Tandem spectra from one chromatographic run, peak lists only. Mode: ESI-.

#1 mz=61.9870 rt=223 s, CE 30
61.9870;100

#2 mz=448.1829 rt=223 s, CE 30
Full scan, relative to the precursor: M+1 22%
61.9870;100

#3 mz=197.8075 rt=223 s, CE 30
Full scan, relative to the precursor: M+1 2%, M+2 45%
61.9871;3
160.8413;28
162.8383;71
197.8075;100

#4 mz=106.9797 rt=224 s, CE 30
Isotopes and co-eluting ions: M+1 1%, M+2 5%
79.9561;33
80.9640;9
106.9797;100

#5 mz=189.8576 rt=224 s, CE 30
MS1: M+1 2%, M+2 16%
61.9871;17
117.9141;4
143.8642;100
161.8749;49
189.8575;16

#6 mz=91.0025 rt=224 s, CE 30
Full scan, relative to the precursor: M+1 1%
91.0280;100

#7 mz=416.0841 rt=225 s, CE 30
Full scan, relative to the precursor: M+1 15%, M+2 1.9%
61.9871;100
213.9767;4

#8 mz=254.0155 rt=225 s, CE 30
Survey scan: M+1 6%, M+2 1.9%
61.9871;100
213.5115;3
217.8501;5

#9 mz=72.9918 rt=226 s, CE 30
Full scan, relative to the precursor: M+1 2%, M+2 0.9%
57.0381;2
72.9919;100

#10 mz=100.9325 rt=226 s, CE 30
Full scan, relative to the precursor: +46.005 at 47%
62.9091;2
73.0285;3
100.9324;100

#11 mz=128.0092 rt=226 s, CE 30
82.0284;34
84.0442;7
128.0104;100

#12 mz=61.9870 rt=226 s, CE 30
61.9870;100

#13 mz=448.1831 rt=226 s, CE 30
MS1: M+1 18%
61.9870;100

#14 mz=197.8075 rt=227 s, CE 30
160.8413;34
162.8383;85
197.8075;100

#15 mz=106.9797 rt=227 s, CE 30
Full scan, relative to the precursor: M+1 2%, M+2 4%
79.9561;34
80.9639;8
106.9797;100

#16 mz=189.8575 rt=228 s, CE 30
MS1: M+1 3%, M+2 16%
61.9871;17
117.9140;5
143.8642;100
161.8749;48
189.8575;15

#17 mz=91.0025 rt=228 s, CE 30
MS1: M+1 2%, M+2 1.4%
50.3797;78
50.9716;89
62.5445;87
72.8011;87
83.6981;100
85.5908;78

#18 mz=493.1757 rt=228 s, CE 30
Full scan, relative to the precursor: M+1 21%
106.9797;100

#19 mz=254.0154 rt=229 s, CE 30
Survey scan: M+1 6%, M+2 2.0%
61.9871;100
217.8499;5

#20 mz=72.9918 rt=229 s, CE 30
51.3678;2
72.9919;100

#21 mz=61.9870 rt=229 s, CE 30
61.9870;100

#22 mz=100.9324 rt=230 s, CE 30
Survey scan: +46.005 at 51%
73.0285;3
84.8792;1
100.9324;100

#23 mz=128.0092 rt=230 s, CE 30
55.0429;7
82.0285;40
84.0441;14
128.0102;100

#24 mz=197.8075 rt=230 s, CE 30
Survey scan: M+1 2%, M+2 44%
160.8413;34
162.8383;89
197.8075;100

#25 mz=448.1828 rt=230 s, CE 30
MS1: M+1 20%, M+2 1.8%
61.9871;100

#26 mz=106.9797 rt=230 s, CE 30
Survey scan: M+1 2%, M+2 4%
79.9561;35
80.9640;7
106.9797;100

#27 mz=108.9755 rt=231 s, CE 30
81.9519;36
81.9600;5
82.9598;7
108.9757;100

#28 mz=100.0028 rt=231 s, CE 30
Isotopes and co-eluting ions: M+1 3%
72.9918;100
95.8343;3

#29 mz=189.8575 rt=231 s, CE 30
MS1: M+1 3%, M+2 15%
61.9870;16
117.9142;5
143.8642;100
161.8749;47
189.8575;15

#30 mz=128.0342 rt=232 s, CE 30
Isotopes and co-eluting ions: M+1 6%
82.0287;3
128.0343;100

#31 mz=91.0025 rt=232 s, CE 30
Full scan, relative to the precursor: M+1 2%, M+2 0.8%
50.1001;98
58.2598;93
67.1794;87
71.2377;100

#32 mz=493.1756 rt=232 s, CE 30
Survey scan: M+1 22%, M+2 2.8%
79.9562;3
106.9797;100

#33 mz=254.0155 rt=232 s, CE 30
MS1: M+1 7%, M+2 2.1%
61.9870;100
217.8497;4

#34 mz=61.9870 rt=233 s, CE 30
61.9870;100

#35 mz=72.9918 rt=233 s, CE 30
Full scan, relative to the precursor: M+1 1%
72.9918;43
73.0282;100

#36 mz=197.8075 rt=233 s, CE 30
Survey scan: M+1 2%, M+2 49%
160.8414;30
162.8383;79
197.8075;100

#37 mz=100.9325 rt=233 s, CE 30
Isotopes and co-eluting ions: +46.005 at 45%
73.0284;2
100.9324;100

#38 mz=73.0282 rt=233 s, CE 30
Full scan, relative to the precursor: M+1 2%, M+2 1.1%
58.0171;1
73.0282;100

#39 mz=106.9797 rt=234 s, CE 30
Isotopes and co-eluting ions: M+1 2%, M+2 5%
79.9561;32
80.9639;8
106.9797;100

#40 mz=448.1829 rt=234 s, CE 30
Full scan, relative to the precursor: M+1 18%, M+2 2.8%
61.9871;100

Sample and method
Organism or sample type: Arabidopsis thaliana
Instrument: Thermo Q Exactive HF hybrid Orbitrap
Preparation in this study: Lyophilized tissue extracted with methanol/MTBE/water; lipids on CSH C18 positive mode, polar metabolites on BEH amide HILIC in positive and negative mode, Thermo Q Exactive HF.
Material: plant tissue
Method: HILIC amide, negative mode
Data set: Arabidopsis Nit1 knockout metabolomics
Repository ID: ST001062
